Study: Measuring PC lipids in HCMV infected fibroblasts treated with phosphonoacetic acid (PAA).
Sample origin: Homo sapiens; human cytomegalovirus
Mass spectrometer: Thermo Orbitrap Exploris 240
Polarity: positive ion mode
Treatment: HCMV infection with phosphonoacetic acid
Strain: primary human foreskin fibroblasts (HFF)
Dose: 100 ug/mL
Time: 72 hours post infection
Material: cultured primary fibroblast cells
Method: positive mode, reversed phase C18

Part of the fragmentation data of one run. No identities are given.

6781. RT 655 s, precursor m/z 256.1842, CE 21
102.0911 , 6;
125.1074 , 6;
194.0093 , 55;
256.1840 , 1000

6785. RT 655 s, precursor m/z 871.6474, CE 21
153.8284 , 121;
184.0740 , 282;
202.0964 , 188;
209.2012 , 1000;
248.9957 , 128;
641.7556 , 119

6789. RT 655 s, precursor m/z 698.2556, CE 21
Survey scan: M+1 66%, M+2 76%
74.0966 , 261;
76.0211 , 203;
136.1595 , 224;
149.0448 , 262;
165.8518 , 193;
221.0845 , 465;
295.1031 , 395;
299.0630 , 333;
369.1211 , 291;
448.8818 , 220;
461.7021 , 276;
625.0263 , 241;
698.2559 , 1000

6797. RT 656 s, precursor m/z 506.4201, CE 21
73.9072 , 594;
102.1277 , 803;
116.1070 , 1000;
128.8902 , 695;
193.0426 , 836;
345.2752 , 692;
365.1921 , 627;
406.4720 , 700;
413.3326 , 660

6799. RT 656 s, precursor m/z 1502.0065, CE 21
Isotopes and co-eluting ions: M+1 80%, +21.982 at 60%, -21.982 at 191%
278.9399 , 98;
296.9509 , 53;
463.2222 , 25;
551.7438 , 21;
603.5345 , 132;
604.5400 , 21;
745.4762 , 28;
881.4656 , 98;
882.4672 , 24;
884.2883 , 24;
899.4774 , 223;
900.4872 , 32;
973.9105 , 26;
1502.0029 , 1000

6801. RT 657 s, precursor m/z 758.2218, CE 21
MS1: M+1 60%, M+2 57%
149.0449 , 61;
167.0554 , 40;
184.0733 , 357;
221.0850 , 70;
225.0431 , 57;
239.0951 , 57;
281.0507 , 108;
299.0617 , 362;
355.0707 , 168;
359.0283 , 187;
415.0373 , 115;
429.0886 , 142;
503.1058 , 95;
758.2212 , 1000

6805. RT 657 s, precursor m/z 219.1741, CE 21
48.8878 , 21;
51.4275 , 22;
65.6777 , 20;
70.1125 , 20;
71.1441 , 21;
74.9875 , 24;
77.5801 , 23;
93.7007 , 19;
94.4305 , 21;
219.1743 , 1000

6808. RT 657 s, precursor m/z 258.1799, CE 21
55.9700 , 42;
76.0732 , 52;
124.0321 , 48;
124.9394 , 46;
194.0090 , 48;
196.0051 , 116;
258.1788 , 1000

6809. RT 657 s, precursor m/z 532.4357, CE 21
83.9744 , 277;
107.8837 , 281;
127.0733 , 242;
142.1226 , 1000;
216.8683 , 230;
317.2668 , 250;
326.6536 , 247;
370.9031 , 278

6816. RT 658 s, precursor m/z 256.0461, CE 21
125.1071 , 74;
157.0794 , 68;
194.0092 , 677;
256.0459 , 1000

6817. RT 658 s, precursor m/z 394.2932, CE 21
53.0704 , 497;
56.0330 , 595;
82.0714 , 511;
150.0272 , 624;
151.0282 , 565;
191.9902 , 598;
209.1169 , 1000;
260.0851 , 519;
319.2095 , 512;
377.7122 , 616

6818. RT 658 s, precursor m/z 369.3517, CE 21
149.1504 , 155;
314.2720 , 150;
369.3525 , 1000

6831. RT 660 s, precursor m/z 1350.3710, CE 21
149.0447 , 625;
221.0842 , 773;
222.0849 , 310;
225.0429 , 562;
239.0949 , 570;
281.0510 , 349;
299.0614 , 843;
300.0628 , 379;
355.0696 , 1000;
356.0705 , 603;
357.0673 , 407;
359.0289 , 419;
360.0297 , 283;
429.0878 , 453

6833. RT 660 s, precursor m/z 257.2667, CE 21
60.0270 , 8;
194.0101 , 9;
195.0126 , 26;
242.7248 , 9;
257.2668 , 1000

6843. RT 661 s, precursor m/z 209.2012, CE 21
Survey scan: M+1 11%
149.0233 , 45;
167.0342 , 5;
209.2011 , 1000

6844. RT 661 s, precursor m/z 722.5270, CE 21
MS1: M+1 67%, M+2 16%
85.9681 , 23;
106.8981 , 22;
114.0834 , 24;
143.9463 , 21;
281.0510 , 23;
283.9047 , 22;
382.4089 , 22;
495.2655 , 81;
513.1883 , 26;
551.3281 , 185;
607.3908 , 327;
611.7344 , 22;
663.4539 , 363;
722.5266 , 1000

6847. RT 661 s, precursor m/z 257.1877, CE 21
72.9983 , 12;
100.8804 , 10;
108.1154 , 12;
195.0127 , 40;
227.8051 , 10;
257.1876 , 1000

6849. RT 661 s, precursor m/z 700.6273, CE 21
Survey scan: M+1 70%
100.8493 , 171;
102.9301 , 172;
115.0213 , 207;
139.0623 , 183;
143.0162 , 1000;
159.0704 , 179;
161.0264 , 179;
163.8608 , 167;
178.9993 , 181;
371.1223 , 308;
410.2833 , 186;
683.6049 , 928;
686.6357 , 209

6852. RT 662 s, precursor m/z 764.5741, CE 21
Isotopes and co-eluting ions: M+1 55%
102.1276 , 1000;
764.5735 , 374

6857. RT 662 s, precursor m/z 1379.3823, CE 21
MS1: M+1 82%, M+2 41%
376.8625 , 119;
388.1788 , 120;
493.6935 , 162;
558.8122 , 128;
1379.3837 , 1000

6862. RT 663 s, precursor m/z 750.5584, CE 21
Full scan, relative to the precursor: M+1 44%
88.1120 , 1000;
750.5583 , 584

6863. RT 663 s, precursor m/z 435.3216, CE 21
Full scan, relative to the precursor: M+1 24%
82.0326 , 315;
82.9120 , 350;
120.0335 , 463;
121.9990 , 392;
176.1257 , 347;
435.3251 , 1000

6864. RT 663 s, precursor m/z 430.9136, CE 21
60.0809 , 69;
64.9775 , 114;
146.1482 , 31;
154.9492 , 31;
158.9640 , 1000;
179.0955 , 32;
208.2120 , 34;
360.0280 , 42;
430.9154 , 203

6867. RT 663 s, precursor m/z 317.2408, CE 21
59.9994 , 108;
102.1277 , 1000;
160.1593 , 106;
309.2358 , 103

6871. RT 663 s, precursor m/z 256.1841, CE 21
194.0093 , 53;
256.1841 , 1000

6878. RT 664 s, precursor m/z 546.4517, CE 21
156.1384 , 1000;
159.0596 , 927;
254.3158 , 839;
333.9773 , 736;
340.3094 , 770

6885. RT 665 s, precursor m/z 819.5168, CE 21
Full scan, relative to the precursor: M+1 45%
99.9369 , 402;
156.1380 , 484;
156.1747 , 442;
237.2202 , 471;
547.4710 , 1000;
548.4774 , 595;
562.0761 , 432;
764.3357 , 479

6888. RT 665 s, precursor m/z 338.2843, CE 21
97.1010 , 78;
256.2633 , 828;
303.3039 , 125;
321.3148 , 201;
338.2861 , 1000

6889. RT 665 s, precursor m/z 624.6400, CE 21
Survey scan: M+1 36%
88.1120 , 1000;
114.0454 , 199;
185.1377 , 228;
239.0939 , 195;
240.0964 , 186;
289.3161 , 222;
392.3147 , 209;
393.2889 , 225;
513.2560 , 750;
541.1647 , 255;
569.3188 , 309

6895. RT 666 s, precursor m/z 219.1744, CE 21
77.9928 , 23;
177.0915 , 30;
219.1742 , 1000

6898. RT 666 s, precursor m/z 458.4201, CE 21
83.0368 , 852;
189.1885 , 966;
221.1451 , 1000;
224.8307 , 926;
321.1971 , 988;
432.0802 , 986;
438.2756 , 931

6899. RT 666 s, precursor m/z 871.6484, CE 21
184.0736 , 185;
209.2014 , 1000;
309.9313 , 109;
327.2854 , 127;
579.0731 , 125;
587.7930 , 109;
660.4142 , 121

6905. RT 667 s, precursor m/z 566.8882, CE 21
158.9644 , 949;
281.2947 , 401;
282.2792 , 904;
282.2975 , 356;
283.2826 , 750;
299.3060 , 635;
300.3100 , 773;
307.7626 , 377;
309.3273 , 541;
310.3102 , 397;
310.3304 , 587;
311.3135 , 1000;
328.3393 , 593;
430.9126 , 723

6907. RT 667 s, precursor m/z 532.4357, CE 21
142.1227 , 1000;
203.0707 , 359;
241.8211 , 331;
242.1122 , 289;
309.8987 , 346

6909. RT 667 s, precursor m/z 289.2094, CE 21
88.1120 , 1000;
105.9760 , 167;
122.0549 , 183;
145.9037 , 143;
204.8311 , 142;
206.2196 , 146

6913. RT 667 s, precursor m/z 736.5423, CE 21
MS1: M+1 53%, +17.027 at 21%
173.1810 , 23;
420.0181 , 27;
460.3873 , 28;
495.2643 , 28;
531.2303 , 24;
551.3278 , 103;
607.3901 , 177;
609.2673 , 28;
663.4525 , 159;
696.0858 , 25;
736.5424 , 1000

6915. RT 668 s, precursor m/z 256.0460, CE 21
125.1072 , 85;
194.0093 , 651;
256.0461 , 1000

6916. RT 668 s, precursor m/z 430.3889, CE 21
60.0809 , 99;
64.9775 , 113;
80.9414 , 36;
98.9842 , 54;
103.1371 , 35;
110.8692 , 33;
131.1289 , 35;
158.9641 , 1000;
185.9809 , 36;
311.2954 , 46;
327.2035 , 37;
344.2469 , 35;
414.9585 , 34;
430.3906 , 57

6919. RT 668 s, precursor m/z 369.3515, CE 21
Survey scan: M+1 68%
111.9969 , 64;
163.8344 , 68;
190.0017 , 60;
194.0387 , 72;
351.4246 , 68;
369.3519 , 1000

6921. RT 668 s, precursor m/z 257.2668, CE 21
88.0756 , 9;
129.0446 , 7;
148.1678 , 8;
195.0127 , 18;
196.0052 , 13;
221.2439 , 8;
230.8471 , 7;
257.2668 , 1000

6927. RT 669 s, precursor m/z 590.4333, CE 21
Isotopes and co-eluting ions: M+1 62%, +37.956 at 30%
69.1367 , 244;
86.6228 , 202;
102.1277 , 1000;
118.7781 , 204;
119.6509 , 240;
265.4529 , 202;
265.4712 , 206;
279.5545 , 195;
325.5575 , 208;
347.6463 , 196;
481.1694 , 281

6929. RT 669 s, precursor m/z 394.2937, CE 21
55.9165 , 360;
151.0286 , 581;
209.1175 , 1000;
394.2986 , 851

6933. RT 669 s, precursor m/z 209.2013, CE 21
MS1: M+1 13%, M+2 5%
149.0231 , 36;
167.0338 , 7;
209.2010 , 1000

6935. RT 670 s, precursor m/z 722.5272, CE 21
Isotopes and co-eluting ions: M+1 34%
170.9930 , 31;
415.8065 , 24;
489.4126 , 26;
495.2663 , 98;
549.1063 , 24;
550.5602 , 22;
551.3270 , 274;
606.4838 , 25;
607.3895 , 389;
624.9623 , 26;
625.0234 , 26;
663.4534 , 385;
664.4537 , 26;
722.5274 , 1000

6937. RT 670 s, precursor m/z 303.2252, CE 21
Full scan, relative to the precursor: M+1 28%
52.0816 , 92;
102.1277 , 1000;
122.9171 , 75;
234.8942 , 77

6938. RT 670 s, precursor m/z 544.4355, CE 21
77.0618 , 554;
88.1123 , 601;
91.0362 , 611;
118.1404 , 482;
158.9639 , 1000;
227.0837 , 528;
310.3362 , 629;
459.1339 , 598

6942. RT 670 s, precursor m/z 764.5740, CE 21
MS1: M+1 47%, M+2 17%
102.1277 , 1000;
764.5741 , 376

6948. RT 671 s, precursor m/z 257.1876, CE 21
55.9246 , 12;
82.0214 , 13;
123.9933 , 10;
138.0554 , 11;
186.0441 , 11;
195.0125 , 25;
196.0047 , 12;
257.1875 , 1000

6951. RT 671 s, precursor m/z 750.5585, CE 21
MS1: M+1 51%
88.1120 , 1000;
750.5583 , 632

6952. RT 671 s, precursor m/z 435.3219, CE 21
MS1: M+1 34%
203.0849 , 1000;
261.9511 , 174;
308.7564 , 204;
435.3260 , 987

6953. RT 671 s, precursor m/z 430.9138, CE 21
60.0809 , 95;
64.9775 , 92;
98.9842 , 40;
116.9833 , 32;
151.0090 , 36;
158.9640 , 1000;
258.0945 , 31;
430.9147 , 192

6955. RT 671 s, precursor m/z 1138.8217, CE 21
223.0632 , 123;
281.0510 , 170;
285.0093 , 151;
299.0621 , 250;
341.0178 , 124;
355.0697 , 1000;
356.0697 , 317;
359.0279 , 285;
371.1018 , 534;
372.1024 , 130;
429.0885 , 369;
430.0904 , 112;
445.1203 , 251;
1138.8346 , 395

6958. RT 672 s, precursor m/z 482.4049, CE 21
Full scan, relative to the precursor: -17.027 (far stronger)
80.9479 , 320;
89.0597 , 440;
90.9345 , 302;
144.9604 , 288;
163.1563 , 339;
236.7920 , 278;
283.1747 , 843;
297.0944 , 339;
352.3967 , 334;
465.3836 , 340;
482.4016 , 1000

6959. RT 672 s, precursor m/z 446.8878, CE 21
117.8549 , 319;
127.3326 , 330;
174.9382 , 1000

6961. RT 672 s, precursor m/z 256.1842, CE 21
88.0757 , 10;
125.1071 , 6;
194.0092 , 49;
256.1841 , 1000

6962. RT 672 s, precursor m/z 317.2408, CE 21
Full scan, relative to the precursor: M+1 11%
73.9584 , 126;
102.1277 , 1000;
220.9126 , 98;
290.6842 , 131;
299.1622 , 128

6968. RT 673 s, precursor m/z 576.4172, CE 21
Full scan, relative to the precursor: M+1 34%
64.9773 , 203;
88.1121 , 1000;
98.0005 , 160;
102.1277 , 891;
576.4155 , 572

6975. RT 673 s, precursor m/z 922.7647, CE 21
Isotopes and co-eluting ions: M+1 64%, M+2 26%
96.9779 , 12;
141.9463 , 11;
163.1648 , 11;
164.8237 , 13;
197.0812 , 25;
221.1727 , 12;
283.6972 , 10;
320.7532 , 13;
462.8745 , 11;
762.3406 , 12;
922.7644 , 1000

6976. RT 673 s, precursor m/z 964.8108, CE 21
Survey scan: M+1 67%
102.1277 , 1000;
964.8122 , 319

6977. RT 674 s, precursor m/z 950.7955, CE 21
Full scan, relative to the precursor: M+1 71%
146.9142 , 34;
184.0738 , 79;
206.1821 , 34;
304.1032 , 37;
336.9282 , 40;
858.6877 , 35;
950.7968 , 1000

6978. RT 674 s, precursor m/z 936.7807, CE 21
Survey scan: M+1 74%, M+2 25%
103.0528 , 27;
184.0737 , 28;
197.0802 , 30;
299.1102 , 23;
308.1679 , 27;
314.9984 , 24;
379.4300 , 24;
707.3782 , 26;
710.2061 , 28;
922.6369 , 30;
936.7789 , 1000

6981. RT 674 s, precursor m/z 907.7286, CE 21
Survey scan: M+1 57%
207.2097 , 35;
342.3034 , 40;
355.0704 , 81;
429.0904 , 70;
480.5489 , 40;
575.3975 , 37;
762.4468 , 33;
907.7286 , 1000

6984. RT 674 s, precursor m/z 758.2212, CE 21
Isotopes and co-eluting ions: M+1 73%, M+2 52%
149.0450 , 67;
184.0734 , 203;
221.0850 , 89;
225.0439 , 34;
239.0960 , 56;
281.0515 , 124;
299.0615 , 271;
341.0184 , 89;
355.0708 , 116;
359.0297 , 154;
415.0368 , 125;
429.0889 , 143;
503.1084 , 131;
758.2220 , 1000

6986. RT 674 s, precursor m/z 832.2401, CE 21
149.0449 , 65;
170.1540 , 109;
184.0740 , 70;
221.0848 , 120;
236.8677 , 64;
239.0950 , 85;
281.0505 , 150;
299.0616 , 163;
341.0190 , 75;
355.0697 , 564;
415.0369 , 133;
517.5393 , 76;
589.4404 , 65;
832.2399 , 1000

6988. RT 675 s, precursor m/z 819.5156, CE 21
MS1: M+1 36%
139.1043 , 460;
156.1748 , 798;
210.1506 , 410;
324.7556 , 440;
328.6761 , 394;
472.9073 , 477;
485.1272 , 410;
535.6006 , 495;
547.4730 , 1000;
548.4747 , 546;
692.2150 , 442

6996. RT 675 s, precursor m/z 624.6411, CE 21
68.9543 , 61;
72.0129 , 63;
88.1120 , 1000;
158.9639 , 85;
239.0950 , 117;
295.1030 , 67;
299.3056 , 61;
319.8164 , 64;
352.8953 , 73;
378.9736 , 81;
513.2579 , 77;
537.5332 , 144;
565.5648 , 153;
624.6331 , 673

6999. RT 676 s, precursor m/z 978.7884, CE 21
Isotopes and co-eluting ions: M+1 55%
116.1071 , 697;
136.8949 , 188;
137.9590 , 157;
184.0730 , 318;
264.0023 , 151;
386.9824 , 162;
717.9211 , 157;
978.7802 , 1000

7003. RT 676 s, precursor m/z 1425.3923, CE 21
149.0448 , 426;
221.0844 , 752;
225.0428 , 515;
239.0953 , 398;
281.0514 , 497;
299.0617 , 659;
341.0172 , 206;
355.0701 , 1000;
356.0713 , 313;
357.0684 , 234;
359.0287 , 438;
415.0365 , 206;
429.0890 , 474;
430.0887 , 212

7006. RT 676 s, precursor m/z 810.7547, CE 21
128.9927 , 94;
184.0736 , 189;
303.1575 , 122;
359.0093 , 110;
437.1785 , 120;
445.3557 , 117;
579.4279 , 119;
624.8691 , 102;
768.0074 , 120;
793.1143 , 127;
810.7522 , 1000

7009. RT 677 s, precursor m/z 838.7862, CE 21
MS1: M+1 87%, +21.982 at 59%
88.1121 , 1000;
149.9406 , 158;
158.9644 , 550;
184.0737 , 213;
249.8235 , 155;
274.1516 , 161;
336.3335 , 186;
430.9134 , 195;
562.1807 , 163;
592.3781 , 161;
653.5472 , 231;
838.7831 , 369

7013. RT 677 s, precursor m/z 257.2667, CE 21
63.0219 , 7;
74.9335 , 9;
79.9692 , 9;
88.0759 , 14;
101.0941 , 8;
109.1333 , 10;
141.1335 , 8;
141.9455 , 8;
194.0098 , 10;
195.0126 , 31;
196.0049 , 12;
257.2669 , 1000

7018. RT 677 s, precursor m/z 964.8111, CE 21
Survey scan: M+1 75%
102.1277 , 1000;
103.1309 , 423;
115.0752 , 421;
196.8327 , 381;
228.1348 , 417;
261.2017 , 334;
297.2328 , 346;
455.1972 , 408;
671.0358 , 365;
959.9405 , 404

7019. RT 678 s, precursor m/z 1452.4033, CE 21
175.9361 , 63;
291.7065 , 70;
321.2295 , 77;
341.8476 , 68;
767.9415 , 69;
1037.1606 , 84;
1452.4055 , 1000

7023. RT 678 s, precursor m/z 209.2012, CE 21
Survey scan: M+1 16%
149.0232 , 46;
167.0338 , 8;
209.2010 , 1000

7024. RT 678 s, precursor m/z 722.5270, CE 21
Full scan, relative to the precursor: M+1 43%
79.9842 , 21;
88.9907 , 22;
103.8725 , 26;
113.9250 , 19;
201.9297 , 22;
428.4875 , 24;
495.2648 , 110;
551.3284 , 197;
584.3364 , 24;
607.3903 , 269;
663.4537 , 306;
664.4565 , 22;
722.5269 , 1000

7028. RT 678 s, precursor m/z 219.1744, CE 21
84.9418 , 22;
177.0909 , 37;
202.0901 , 36;
219.1742 , 1000

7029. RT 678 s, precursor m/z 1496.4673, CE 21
254.8077 , 873;
384.7129 , 755;
417.5024 , 786;
584.3884 , 1000;
623.0640 , 828;
709.6511 , 976;
786.9990 , 854;
1436.1930 , 842

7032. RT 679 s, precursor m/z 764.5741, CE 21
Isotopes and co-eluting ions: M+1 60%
102.1276 , 1000;
764.5740 , 397

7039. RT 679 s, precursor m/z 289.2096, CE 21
79.0334 , 139;
88.1121 , 1000;
90.9857 , 156;
155.1488 , 150;
158.9641 , 249;
208.2580 , 143

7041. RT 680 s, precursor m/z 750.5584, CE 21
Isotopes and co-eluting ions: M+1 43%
88.1120 , 1000;
750.5581 , 604

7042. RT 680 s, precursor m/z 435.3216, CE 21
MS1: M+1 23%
62.0349 , 192;
81.9114 , 180;
94.9568 , 200;
128.8501 , 198;
133.9522 , 226;
335.0451 , 181;
337.8772 , 185;
369.2739 , 185;
395.4739 , 200;
419.4046 , 193;
435.3259 , 1000

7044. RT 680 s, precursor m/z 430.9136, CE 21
60.0809 , 96;
64.9775 , 94;
158.9641 , 1000;
202.0898 , 40;
294.9382 , 35;
311.2959 , 37;
430.9152 , 183

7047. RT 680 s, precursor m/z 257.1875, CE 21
101.0379 , 16;
194.0094 , 23;
195.0127 , 50;
195.9461 , 13;
196.0056 , 16;
257.1876 , 1000

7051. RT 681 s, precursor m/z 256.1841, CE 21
125.1072 , 6;
194.0093 , 53;
256.1841 , 1000

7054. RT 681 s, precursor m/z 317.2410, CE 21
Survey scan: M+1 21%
89.1193 , 123;
102.1276 , 1000;
269.2390 , 132;
290.9572 , 130;
308.3332 , 130

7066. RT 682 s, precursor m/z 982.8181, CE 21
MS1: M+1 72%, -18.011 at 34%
112.8785 , 56;
114.8706 , 44;
131.0740 , 39;
149.1269 , 53;
184.0733 , 995;
299.1718 , 40;
322.8321 , 47;
479.0210 , 46;
584.0180 , 47;
801.3900 , 49;
982.8186 , 1000

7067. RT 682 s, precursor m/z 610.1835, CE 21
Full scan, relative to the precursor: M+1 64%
139.0668 , 97;
158.9059 , 93;
168.9078 , 84;
201.2480 , 91;
209.9837 , 103;
217.0384 , 92;
221.0845 , 116;
281.0504 , 115;
283.9879 , 91;
355.0707 , 833;
454.8843 , 106;
537.5367 , 129;
610.1849 , 1000

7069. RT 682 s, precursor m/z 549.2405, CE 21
75.9905 , 407;
112.9221 , 360;
158.9479 , 336;
315.7024 , 374;
413.2652 , 1000

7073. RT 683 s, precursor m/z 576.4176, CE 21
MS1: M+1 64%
88.1121 , 1000;
102.1278 , 713;
194.1121 , 179;
493.1953 , 162;
576.4190 , 261

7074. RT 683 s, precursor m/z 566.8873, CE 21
138.1166 , 337;
158.9641 , 1000;
162.1735 , 295;
281.2942 , 385;
282.2793 , 881;
282.2978 , 614;
283.2822 , 601;
299.3061 , 473;
300.3089 , 439;
310.3109 , 606;
311.3136 , 974;
327.3366 , 535;
328.3401 , 768;
456.9081 , 329

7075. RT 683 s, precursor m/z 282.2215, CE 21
53.6281 , 39;
69.6456 , 47;
76.4888 , 40;
80.6260 , 44;
83.1729 , 38;
86.2826 , 37;
87.2491 , 37;
99.3042 , 36;
107.4017 , 38;
137.4673 , 38;
140.2448 , 43;
145.5132 , 36;
203.0854 , 232;
282.2216 , 1000
